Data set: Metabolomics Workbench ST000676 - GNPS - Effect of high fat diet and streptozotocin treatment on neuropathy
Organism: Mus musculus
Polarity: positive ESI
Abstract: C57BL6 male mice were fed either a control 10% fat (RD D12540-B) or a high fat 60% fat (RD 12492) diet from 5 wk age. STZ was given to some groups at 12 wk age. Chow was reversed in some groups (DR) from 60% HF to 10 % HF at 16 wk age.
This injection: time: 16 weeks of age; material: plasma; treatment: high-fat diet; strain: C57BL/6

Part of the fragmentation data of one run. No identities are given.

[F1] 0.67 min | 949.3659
437.191 (3), 453.167 (100), 475.148 (6), 535.165 (39), 867.360 (5), 889.355 (15), 949.372 (34)

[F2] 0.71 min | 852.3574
437.193 (100), 438.197 (99)

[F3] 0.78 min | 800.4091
119.086 (8), 281.137 (5), 313.120 (6), 369.182 (34), 386.208 (21), 415.211 (100), 432.237 (36), 800.412 (37)

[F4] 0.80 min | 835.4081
420.216 (3), 421.219 (100), 437.193 (11), 453.168 (3), 835.418 (71)

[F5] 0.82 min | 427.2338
59.063 (26), 133.088 (1), 178.118 (1), 283.163 (1), 284.186 (2), 410.315 (4), 427.236 (100)

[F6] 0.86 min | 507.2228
111.092 (4), 321.024 (2), 331.130 (22), 331.152 (2), 365.128 (3), 377.086 (8), 387.194 (9), 395.102 (29), 425.154 (4), 433.156 (13), 445.130 (2), 447.153 (2), 451.162 (100)

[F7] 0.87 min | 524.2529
331.132 (10), 377.089 (5), 387.193 (8), 395.102 (19), 433.153 (7), 451.164 (100), 507.226 (10), 524.255 (17)

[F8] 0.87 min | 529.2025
409.175 (16), 473.146 (100), 529.209 (50)

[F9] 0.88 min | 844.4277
119.087 (7), 133.064 (4), 263.126 (12), 279.119 (20), 281.134 (10), 295.110 (3), 398.200 (2), 399.209 (5), 413.195 (64), 415.214 (100), 429.152 (2), 429.228 (7), 430.220 (29), 430.281 (6), 432.245 (30), 432.262 (6), 437.193 (12), 438.199 (18), 440.204 (3), 453.164 (14), 454.162 (4), 454.177 (8), 460.246 (2), 460.272 (5), 473.159 (2), 782.164 (2), 782.243 (2), 844.419 (35)

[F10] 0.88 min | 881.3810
453.166 (22), 466.229 (3), 467.180 (100), 881.386 (27)

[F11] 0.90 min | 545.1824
88.113 (5), 425.145 (4), 489.119 (100), 545.181 (89)

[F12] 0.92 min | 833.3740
419.181 (100), 435.155 (10), 437.194 (27)

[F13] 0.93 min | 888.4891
119.086 (13), 177.129 (3), 261.110 (21), 263.126 (24), 305.170 (2), 319.155 (2), 397.203 (10), 415.209 (12), 432.237 (7), 439.246 (73), 456.276 (5), 457.255 (16), 473.137 (4), 473.262 (7), 474.283 (100), 888.488 (75)

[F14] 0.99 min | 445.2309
59.063 (51), 119.085 (27), 120.087 (13), 133.065 (4), 134.073 (3), 135.081 (2), 202.962 (4), 220.971 (6), 251.125 (2), 280.109 (2), 293.145 (4), 301.141 (4), 333.094 (5), 384.956 (3), 385.186 (3), 385.286 (2), 400.191 (6), 427.186 (3), 428.138 (7), 428.212 (100), 428.240 (7), 428.300 (8)

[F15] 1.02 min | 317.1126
55.056 (1), 83.086 (1), 97.100 (1), 98.104 (1), 109.103 (1), 182.156 (1), 190.177 (1), 198.134 (1), 208.180 (1), 236.248 (1), 246.231 (3), 254.259 (1), 256.966 (2), 257.179 (1), 257.193 (1), 264.240 (4), 281.247 (2), 282.249 (38), 299.258 (3), 300.259 (20), 317.115 (100)

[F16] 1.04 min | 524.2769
331.130 (11), 339.043 (2), 377.091 (6), 383.262 (7), 387.196 (6), 395.101 (39), 433.152 (6), 451.165 (100), 506.279 (2), 507.230 (10)

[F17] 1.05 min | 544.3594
88.113 (62), 104.106 (5), 184.074 (100), 185.078 (9), 186.077 (5), 457.274 (3), 457.292 (5), 526.326 (19), 542.617 (5)

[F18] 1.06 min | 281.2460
57.074 (4), 65.040 (2), 83.086 (3), 95.085 (3), 121.023 (2), 121.103 (2), 122.030 (4), 123.032 (6), 123.116 (3), 133.066 (4), 133.101 (2), 135.082 (4), 135.118 (3), 141.129 (3), 149.024 (59), 150.026 (74), 151.027 (100), 205.083 (5), 206.089 (9), 207.092 (21), 245.225 (4), 263.239 (3), 281.245 (19)

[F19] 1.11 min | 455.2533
59.063 (35), 263.129 (1), 414.275 (1), 455.250 (100)

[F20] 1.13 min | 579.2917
184.073 (33), 185.077 (8), 301.141 (11), 503.335 (3), 520.337 (11), 521.342 (100), 531.241 (4), 566.311 (2), 568.335 (8), 579.297 (8)

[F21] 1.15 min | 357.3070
59.063 (100), 88.113 (6), 91.054 (2), 102.093 (3), 119.091 (20), 127.056 (3), 133.076 (7), 145.102 (4), 188.997 (4), 190.128 (9), 190.146 (4), 211.169 (4), 227.043 (15), 228.051 (16), 235.154 (9), 256.958 (16), 256.977 (22), 283.122 (10), 284.115 (59), 297.112 (5), 322.291 (17), 338.984 (21), 340.175 (87), 340.294 (26), 340.351 (17), 341.094 (52), 357.303 (93)

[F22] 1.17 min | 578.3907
184.073 (34), 502.329 (4), 520.339 (100), 566.321 (3), 578.392 (18)

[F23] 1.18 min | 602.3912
184.074 (21), 526.330 (4), 544.340 (100), 602.394 (17)

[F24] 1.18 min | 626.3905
184.073 (14), 550.329 (7), 568.338 (100), 626.392 (15)

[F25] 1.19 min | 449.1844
53.041 (1), 57.073 (1), 59.066 (1), 83.054 (1), 85.027 (2), 86.030 (1), 97.012 (1), 117.012 (9), 147.019 (6), 149.037 (1), 159.018 (2), 165.030 (2), 179.044 (1), 210.991 (1), 213.009 (6), 215.082 (1), 243.017 (26), 337.117 (1), 361.093 (3), 361.118 (2), 371.189 (2), 393.084 (1), 414.306 (1), 417.122 (1), 417.158 (11), 449.185 (100)

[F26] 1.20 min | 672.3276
104.109 (3), 407.264 (2), 509.206 (24), 531.251 (32), 544.345 (2), 553.219 (3), 590.318 (100), 599.261 (2), 612.296 (15), 655.316 (13)

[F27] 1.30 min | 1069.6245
184.071 (2), 526.329 (2), 543.325 (3), 544.338 (100), 568.339 (55), 1069.624 (97)

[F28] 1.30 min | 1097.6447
520.339 (8), 542.319 (16), 543.335 (2), 544.336 (9), 566.322 (15), 567.323 (2), 568.338 (7), 569.340 (3), 570.344 (2), 590.317 (8), 1039.668 (93), 1061.655 (12), 1085.654 (30), 1086.658 (6), 1097.636 (100)

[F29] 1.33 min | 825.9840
104.106 (6), 483.248 (20), 484.242 (2), 503.191 (3), 507.243 (24), 508.250 (4), 520.324 (8), 520.349 (8), 531.239 (6), 542.320 (100), 543.314 (3), 543.335 (8), 544.332 (9), 544.355 (5), 545.345 (4), 550.329 (2), 566.318 (61), 567.324 (6), 568.335 (18), 582.291 (2), 590.316 (38), 591.324 (7), 825.976 (65)

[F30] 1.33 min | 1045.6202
502.330 (3), 520.340 (100), 544.339 (45), 568.340 (8), 1045.627 (75)

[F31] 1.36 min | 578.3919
104.107 (2), 184.073 (11), 502.329 (8), 520.339 (100), 578.393 (13)

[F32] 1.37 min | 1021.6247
496.337 (7), 502.329 (2), 520.339 (100), 544.339 (18), 1021.625 (61)

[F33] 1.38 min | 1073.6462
483.246 (3), 520.340 (18), 521.344 (1), 542.321 (25), 543.321 (4), 544.338 (10), 545.343 (2), 546.347 (3), 547.351 (1), 548.272 (9), 548.354 (1), 558.304 (2), 559.312 (1), 566.321 (10), 567.319 (1), 568.343 (2), 822.971 (1), 1015.676 (8), 1037.638 (2), 1061.643 (39), 1062.647 (7), 1063.664 (4), 1063.696 (1), 1073.639 (100)

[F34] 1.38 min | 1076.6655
502.333 (8), 520.340 (100), 521.326 (12), 521.348 (8), 522.347 (10), 542.316 (98), 543.318 (23), 544.340 (96), 545.329 (16), 550.348 (12), 551.353 (11), 558.291 (13), 566.314 (35), 566.343 (11), 567.316 (8), 568.340 (19), 582.314 (12), 1018.685 (16), 1039.687 (24), 1041.671 (11), 1041.698 (11), 1061.651 (47), 1062.634 (12), 1062.666 (10), 1062.712 (10), 1063.677 (67), 1064.677 (20), 1065.630 (14), 1065.672 (12), 1066.677 (12)

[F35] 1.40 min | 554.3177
104.107 (2), 184.073 (40), 413.266 (15), 478.332 (3), 483.250 (8), 496.340 (100), 503.189 (4), 507.248 (10), 542.322 (26), 543.334 (3)

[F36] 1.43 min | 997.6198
184.073 (4), 496.338 (50), 520.340 (100), 997.624 (93)

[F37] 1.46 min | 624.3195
104.107 (4), 184.074 (3), 461.201 (24), 483.246 (36), 503.185 (12), 542.321 (96), 562.217 (3), 564.235 (5), 564.306 (15), 624.321 (100)

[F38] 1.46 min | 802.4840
104.108 (3), 184.075 (4), 459.251 (6), 471.241 (3), 483.254 (14), 484.260 (2), 496.345 (4), 507.233 (3), 509.253 (3), 518.319 (28), 519.324 (5), 520.328 (8), 520.354 (2), 524.268 (6), 534.290 (3), 535.284 (2), 542.324 (64), 543.323 (24), 544.325 (6), 544.351 (3), 546.351 (3), 566.323 (15), 567.317 (5), 567.348 (3), 568.339 (13), 573.280 (2), 742.281 (3), 742.306 (3), 743.353 (4), 744.445 (3), 784.458 (4), 802.476 (100)

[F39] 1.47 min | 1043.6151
184.073 (3), 483.249 (6), 496.341 (12), 497.342 (11), 498.345 (3), 518.321 (21), 520.337 (4), 542.321 (100), 546.350 (3), 547.355 (3), 548.357 (2), 566.320 (11), 1043.603 (83)

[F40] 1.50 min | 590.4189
104.107 (8), 133.085 (4), 146.983 (4), 177.111 (3), 247.203 (3), 291.233 (4), 385.272 (2), 407.256 (6), 447.255 (3), 487.221 (11), 493.416 (2), 518.318 (2), 529.550 (2), 531.247 (96), 538.303 (3), 546.359 (4), 573.396 (25), 590.425 (100)
